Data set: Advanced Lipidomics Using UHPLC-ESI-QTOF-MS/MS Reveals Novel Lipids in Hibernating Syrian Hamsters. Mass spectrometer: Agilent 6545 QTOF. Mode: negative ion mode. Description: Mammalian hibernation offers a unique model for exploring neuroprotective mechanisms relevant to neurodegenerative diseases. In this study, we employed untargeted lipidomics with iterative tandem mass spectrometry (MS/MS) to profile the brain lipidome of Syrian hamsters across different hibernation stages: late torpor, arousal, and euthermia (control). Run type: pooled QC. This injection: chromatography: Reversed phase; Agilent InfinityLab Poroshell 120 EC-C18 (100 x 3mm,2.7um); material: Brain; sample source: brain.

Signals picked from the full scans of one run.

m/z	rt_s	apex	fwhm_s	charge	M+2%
749.530	591	3.5e3	11	-	-
756.598	592	2.2e3	10	-	-
816.617	592	8.8e2	11	1	-
429.013	592	8.1e2	15	-	-
152.991	593	4.7e3	99	-	-
724.528	593	3.7e3	11	-	-
830.530	593	1.4e3	10	1	-
806.589	593	1.6e3	12	-	-
305.022	594	1.9e3	15	-	-
223.019	594	1.2e3	15	-	-
757.601	594	1.1e3	10	-	-
347.010	594	1.7e3	18	-	-
469.026	594	1.4e3	16	-	-
180.974	594	9.3e2	20	-	-
582.369	595	8.6e2	17	1	-
894.619	595	2.3e3	14	1	22
725.531	595	1.9e3	10	-	-
147.004	595	1.3e3	17	-	-
793.633	595	8.0e2	9	-	-
595.541	596	3.7e3	24	-	-
806.529	596	9.6e2	10	-	-
791.627	596	5.4e3	10	-	-
178.944	596	7.6e2	20	-	-
511.016	597	1.3e3	15	-	-
874.632	597	9.0e2	14	-	-
642.299	597	1.2e3	8	-	-
1071.553	597	8.0e2	9	-	-
468.281	598	2.8e3	8	-	-
792.630	598	2.7e3	10	-	-
988.547	598	2.6e3	10	-	-
517.297	598	1.1e3	14	-	-
593.019	598	1.1e3	14	-	-
151.995	598	2.8e3	89	-	-
873.629	598	1.5e3	9	-	-
806.305	599	8.2e2	10	-	-
1070.549	599	1.4e3	10	-	-
156.942	599	1.0e3	13	-	-
800.497	599	8.7e2	11	1	-
225.160	600	3.8e3	236	-	-
111.004	600	2.4e3	38	-	-
827.521	600	1.1e3	13	-	-
724.301	600	8.5e2	13	-	-
906.544	600	6.1e3	10	1	17
745.548	600	1.5e3	13	-	-
989.550	600	1.5e3	11	1	-
846.522	600	7.7e2	12	-	-
664.281	601	1.7e3	14	-	-
699.518	601	1.1e3	14	1	-
823.559	602	4.6e3	10	-	-
773.577	602	1.5e3	11	-	-
746.285	602	9.0e2	18	1	-
294.179	602	8.8e2	19	-	-
715.527	603	5.1e3	10	-	-
292.202	603	9.4e2	18	-	-
460.329	603	1.7e3	46	-	-
1510.083	603	1.3e3	8	-	-
1532.065	603	1.3e3	7	-	-
582.278	603	9.8e2	14	-	-
221.153	604	8.6e2	15	-	-
933.538	604	8.1e2	13	-	-
736.527	604	3.5e3	10	-	-
1014.551	604	1.2e3	15	1	-
698.571	604	8.9e2	11	-	-
770.613	604	7.7e2	22	-	-
550.519	605	2.3e3	8	-	-
1533.069	605	1.1e3	8	-	-
1511.085	605	1.1e3	9	1	-
403.263	605	9.6e2	14	-	-
562.312	605	8.4e2	12	-	-
586.496	605	1.5e3	10	1	36
912.498	605	1.1e3	14	-	-
770.554	605	1.0e3	11	-	-
667.299	605	7.9e2	14	-	-
1012.547	606	5.0e3	15	-	-
851.528	606	2.9e3	13	1	-
870.523	606	1.3e3	15	-	-
291.199	606	4.7e3	17	-	-
874.536	606	4.2e3	14	1	-
613.515	606	3.3e3	12	1	-
1534.081	606	2.9e3	9	1	46
824.497	606	1.9e3	10	1	-
737.530	606	1.6e3	10	-	-
644.315	606	1.5e3	15	1	-
636.537	606	1.1e3	8	1	-
551.522	606	9.7e2	9	-	-
1556.064	607	2.7e3	8	1	49
864.520	607	1.7e3	12	1	-
970.536	607	1.0e3	16	-	-
134.894	607	8.3e2	13	-	-
277.183	607	5.5e3	22	1	-
1094.549	607	2.5e3	16	1	-
666.296	607	2.2e3	16	-	-
905.621	607	1.6e3	10	1	-
664.513	607	1.5e3	11	1	-
712.527	607	1.2e3	13	-	-
886.495	607	8.3e2	15	-	-
305.214	608	3.7e3	20	1	-
399.269	608	2.1e3	252	-	-
956.540	608	1.4e3	16	1	-
865.612	608	1.4e3	9	-	-
873.539	608	1.2e3	14	-	-
856.545	608	8.8e2	13	-	-
1052.539	608	7.7e2	17	-	-
944.609	608	7.6e2	10	1	-
775.546	608	2.4e3	13	1	-
411.277	608	9.0e2	18	-	-
686.265	608	7.6e2	17	-	-
904.617	609	3.1e3	11	-	-
1013.550	609	3.1e3	14	-	-
584.293	609	1.9e3	14	1	-
319.230	609	1.8e3	19	-	-
748.299	609	1.4e3	14	-	-
946.533	609	1.1e3	16	1	-
1176.551	609	1.0e3	16	1	-
312.298	609	7.5e2	50	-	-
726.318	609	1.6e3	15	-	-
933.521	609	8.3e2	4	-	-
741.543	609	8.1e2	10	-	-
808.320	609	8.1e2	17	-	-
876.540	609	8.0e2	15	-	-
906.501	610	7.4e2	12	-	-
970.626	611	5.8e3	11	1	24
850.573	611	3.2e3	5	1	-
1038.542	611	8.8e2	15	-	-
383.174	611	8.0e2	22	-	-
774.543	611	4.3e3	13	-	-
1052.628	611	1.8e3	12	1	-
794.612	611	1.5e3	8	1	29
642.566	611	1.2e3	10	1	-
636.551	611	9.4e2	7	1	-
394.317	611	8.0e2	13	-	-
814.619	612	5.2e3	8	1	17
728.604	612	3.3e3	10	-	-
860.552	612	9.6e2	6	1	-
764.580	612	3.9e3	9	1	-
341.268	612	8.4e2	22	-	-
624.556	613	3.5e3	16	1	-
790.630	613	1.7e3	9	-	-
813.622	613	1.4e3	7	-	-
803.627	613	1.3e3	11	1	-
793.607	613	1.2e3	9	-	-
996.617	613	8.6e2	13	-	-
729.607	613	1.5e3	7	1	-
842.596	614	2.2e3	9	1	-
782.569	614	7.9e2	13	1	-
751.546	614	3.1e3	20	1	-
832.546	614	1.7e3	16	1	-
871.627	615	1.1e3	14	-	-
468.281	615	3.5e3	24	-	-
627.530	615	8.6e2	14	-	-
643.526	616	8.3e2	8	1	-
870.623	616	1.7e3	14	-	-
580.530	617	9.2e2	8	-	-
640.550	617	7.6e2	8	-	-
794.560	618	9.3e2	12	-	-
875.558	619	8.9e2	11	-	-
806.590	620	2.9e3	11	1	18
776.579	620	1.9e3	11	1	-
675.021	620	8.8e2	33	-	-
715.972	622	1.5e3	71	-	-
178.944	622	9.5e2	36	-	-
511.016	623	2.4e3	34	-	-
696.548	623	8.2e2	36	-	-
201.113	624	7.5e2	4	-	-
188.960	625	8.0e2	14	-	-
782.614	625	1.5e3	9	1	-
796.585	625	1.0e3	12	-	-
172.997	626	1.1e3	17	-	-
352.998	626	1.0e3	21	-	-
345.014	626	9.8e2	28	-	-
429.013	627	1.3e3	33	-	-
223.019	627	1.7e3	45	-	-
102.974	627	8.6e2	15	-	-
942.005	628	8.5e2	71	-	-
843.544	628	7.8e2	9	-	-
305.022	628	2.5e3	46	-	-
593.019	628	1.8e3	30	-	-
695.545	628	1.5e3	36	-	-
176.948	628	1.1e3	9	-	-
172.830	628	1.1e3	24	-	-
182.970	629	1.2e3	22	-	-
808.629	629	1.3e3	11	1	-
170.832	630	1.6e3	15	-	-
168.971	630	4.5e3	78	-	-
765.528	630	1.4e3	11	-	-
180.939	630	1.1e3	22	-	-
183.004	631	1.1e3	33	-	-
347.010	631	2.8e3	35	-	-
882.622	631	1.9e3	10	-	-
116.972	631	1.2e3	28	-	-
218.995	631	8.3e2	18	-	-
962.620	631	7.7e2	11	1	-
941.003	632	4.6e3	95	-	-
469.026	632	2.0e3	46	-	-
147.004	632	1.9e3	35	-	-
881.621	633	4.7e3	11	-	-
1006.008	633	1.5e3	28	-	-
729.546	633	1.3e3	10	-	-
142.019	633	1.1e3	32	-	-
359.030	633	7.8e2	17	-	-
441.032	633	7.6e2	29	-	-
800.624	634	1.7e3	10	1	-
717.010	634	7.8e2	25	-	-
146.967	634	1.7e3	25	-	-
803.599	634	1.1e3	15	-	-
988.635	634	9.7e2	11	1	-
168.835	634	8.8e2	21	-	-
143.991	635	1.6e3	25	-	-
410.407	635	1.2e3	36	-	-
265.007	635	8.6e2	17	-	-
387.025	635	3.1e3	60	1	-
149.978	635	2.1e3	40	-	-
158.938	635	9.8e2	26	-	-
724.528	635	8.1e2	14	-	-
909.638	635	7.9e2	10	-	-
439.320	636	9.8e2	31	-	-
427.017	636	8.1e2	39	-	-
156.942	638	1.2e3	64	-	-
551.012	638	9.0e2	25	-	-
636.556	638	5.3e3	11	1	13
802.595	638	1.8e3	13	-	-
228.938	638	1.6e3	28	-	-
409.404	639	3.2e3	41	-	-
639.531	639	1.6e3	13	-	-
612.512	639	1.0e3	8	-	-
834.612	640	1.1e3	14	1	-
996.611	640	9.4e2	15	-	-
160.934	640	8.8e2	43	-	-
174.953	640	8.2e2	24	-	-
914.611	641	2.0e3	15	1	16
888.622	642	2.7e3	13	-	-
1078.554	642	9.0e2	11	1	-
860.598	642	8.2e2	11	-	-
915.552	642	1.8e3	10	-	-
101.966	643	1.9e3	85	-	-
996.552	643	1.5e3	11	1	26
110.007	643	1.3e3	8	-	-
622.271	643	1.2e3	8	-	-
835.529	643	8.6e2	11	-	-
640.535	643	8.3e2	12	-	-
674.512	643	1.9e3	11	1	14
891.596	643	1.5e3	13	-	-
914.549	644	3.1e3	10	-	-
778.595	644	3.0e3	11	1	19
540.267	645	8.5e2	12	-	-
753.553	646	9.2e2	11	-	-
518.297	646	8.7e2	25	-	-
119.923	647	2.0e3	63	-	-
115.920	647	1.8e3	46	-	-
755.565	647	8.8e2	14	-	-
139.023	647	7.6e2	27	-	-
793.544	648	1.4e3	15	-	-
859.535	649	1.8e3	5	-	-
869.559	650	1.9e3	13	1	28
546.317	650	8.0e2	9	-	-
818.563	650	5.1e3	12	1	18
710.323	650	1.3e3	11	1	-
978.541	650	1.1e3	11	1	-
832.503	650	1.0e3	13	-	-
1572.074	650	8.0e2	7	-	-
1551.095	650	7.4e2	8	1	-
882.541	651	2.8e3	10	1	-
1102.554	651	2.0e3	12	1	-
964.544	651	1.3e3	9	-	-
792.325	651	1.1e3	10	1	-
1046.546	651	9.1e2	10	1	-
878.528	651	8.3e2	12	1	-
1020.552	651	4.5e3	11	1	-
791.543	651	3.3e3	12	-	-
338.244	651	3.0e3	239	-	-
732.305	651	1.4e3	12	1	-
187.096	651	1.3e3	57	-	-
872.525	651	1.0e3	14	1	-
1184.556	652	8.4e2	14	-	-
897.541	652	8.2e2	11	-	-
499.451	652	2.6e3	11	1	-
650.302	652	2.1e3	12	-	-
628.320	652	1.6e3	11	1	-
568.298	652	1.4e3	10	1	-
814.307	652	1.0e3	10	-	-
920.504	652	9.4e2	12	-	-
860.532	652	8.4e2	8	-	-
914.506	652	7.7e2	8	1	55
954.537	652	7.6e2	16	-	-
965.549	653	7.5e2	12	-	-
517.297	653	1.3e3	29	-	-
870.622	654	1.5e3	16	1	-
896.536	654	1.2e3	12	-	-
894.623	654	2.8e3	12	1	-
805.558	654	7.5e2	12	-	-
918.633	655	2.2e3	12	1	30
121.029	655	1.4e3	43	-	-
651.304	655	8.2e2	13	-	-
860.555	656	1.1e3	2	-	-
102.931	656	8.2e2	31	-	-
116.928	657	2.2e3	92	-	-
804.555	658	1.4e3	11	-	-
659.504	658	8.2e2	11	-	-
353.213	658	7.7e2	11	-	-
393.317	658	9.6e2	35	-	-
829.613	659	9.2e2	16	-	-
167.975	659	1.5e3	52	-	-
102.964	659	1.3e3	85	-	-
1050.620	660	9.0e2	14	-	-
828.610	661	1.7e3	12	-	-
1105.573	661	9.9e2	11	-	-
731.541	661	8.2e2	11	-	-
996.009	662	5.9e3	119	-	-
887.618	662	2.0e3	18	-	-
884.556	662	1.7e3	12	1	-
968.617	662	1.6e3	16	-	-
1104.569	662	1.2e3	14	-	-
861.542	662	1.0e3	14	-	-
867.624	662	8.0e2	9	-	-
940.564	663	5.0e3	14	-	-
730.538	663	1.6e3	11	-	-
1022.566	663	2.3e3	13	1	25
834.520	663	8.4e2	16	-	-
1054.643	663	7.7e2	9	1	-
864.534	664	6.0e3	10	1	16
800.559	664	1.9e3	9	1	48
675.475	664	9.7e2	11	-	-
941.567	664	3.0e3	12	1	-
946.537	664	2.3e3	11	1	-
997.012	664	1.6e3	111	-	-
966.558	664	8.8e2	9	-	-
790.310	664	7.6e2	24	-	-
972.641	665	2.6e3	9	1	-
808.527	665	1.5e3	7	-	-
758.486	665	7.5e2	8	1	-
482.298	665	1.2e3	35	-	-
785.507	665	9.8e2	21	-	-
1028.539	666	1.6e3	9	1	-
783.534	666	5.6e3	10	1	-
519.283	666	1.6e3	30	-	-
867.597	666	9.8e2	38	-	-
817.560	666	9.6e2	10	-	-
754.564	667	8.5e2	8	-	-
886.614	667	3.8e3	18	-	-
835.564	667	1.1e3	4	-	-
969.620	667	9.8e2	16	-	-
845.582	667	9.0e2	11	-	-
841.603	668	4.2e3	11	1	-
582.369	668	1.5e3	14	-	-
487.254	668	8.2e2	18	-	-
442.264	668	7.6e2	11	-	-
101.933	668	2.7e3	59	-	-
1098.625	668	9.8e2	6	1	-
470.278	669	3.2e3	63	1	-
521.274	669	1.6e3	62	1	-
1140.614	669	8.2e2	7	-	-
844.579	669	1.7e3	11	-	-
815.617	669	1.2e3	7	-	-
132.922	669	1.1e3	21	-	-
353.210	669	9.3e2	11	-	-
1472.148	669	8.9e2	6	1	-
852.616	670	4.4e3	7	1	22
994.641	670	3.5e3	7	1	23
1016.622	670	2.3e3	6	1	-
1077.839	670	1.1e3	7	-	-
221.154	670	9.4e2	13	-	-
1083.792	670	9.4e2	7	-	-
395.313	670	3.2e3	45	-	-
956.560	670	2.8e3	6	1	-
441.261	670	2.1e3	19	-	-
934.619	670	2.0e3	7	1	-
906.633	670	1.7e3	18	1	-
854.577	670	1.3e3	7	-	-
127.076	670	9.8e2	31	-	-
855.632	671	5.4e3	7	-	-
816.618	671	5.2e3	7	1	17
902.566	671	5.1e3	6	1	28
768.554	671	5.1e3	8	1	-
870.645	671	4.4e3	7	1	21
898.676	671	3.7e3	7	1	-
850.546	671	2.3e3	8	1	92
1048.805	671	2.0e3	7	-	-
1062.820	671	1.9e3	7	1	39
1096.804	671	1.5e3	7	1	37
888.624	671	1.4e3	13	-	-
1038.564	671	9.1e2	6	1	-
396.392	671	8.6e2	13	-	-
900.565	671	8.1e2	6	-	-
312.297	671	7.5e2	31	-	-
297.242	671	2.7e3	16	1	-
1110.818	671	1.3e3	7	1	-
840.575	671	9.7e2	55	-	-
1564.175	671	7.4e2	4	-	-
1076.834	672	1.6e3	8	-	-
1082.789	672	1.1e3	7	-	-
869.647	672	1.1e3	6	-	-
756.554	672	1.0e3	8	-	-
855.585	672	9.3e2	3	-	-
1054.884	672	7.5e2	5	1	-
1049.808	672	1.3e3	7	-	-
1501.174	672	9.6e2	4	-	-
812.291	672	9.1e2	23	-	-
271.227	673	1.1e3	68	-	-
806.987	673	9.2e2	92	-	-
879.558	673	8.8e2	4	-	-
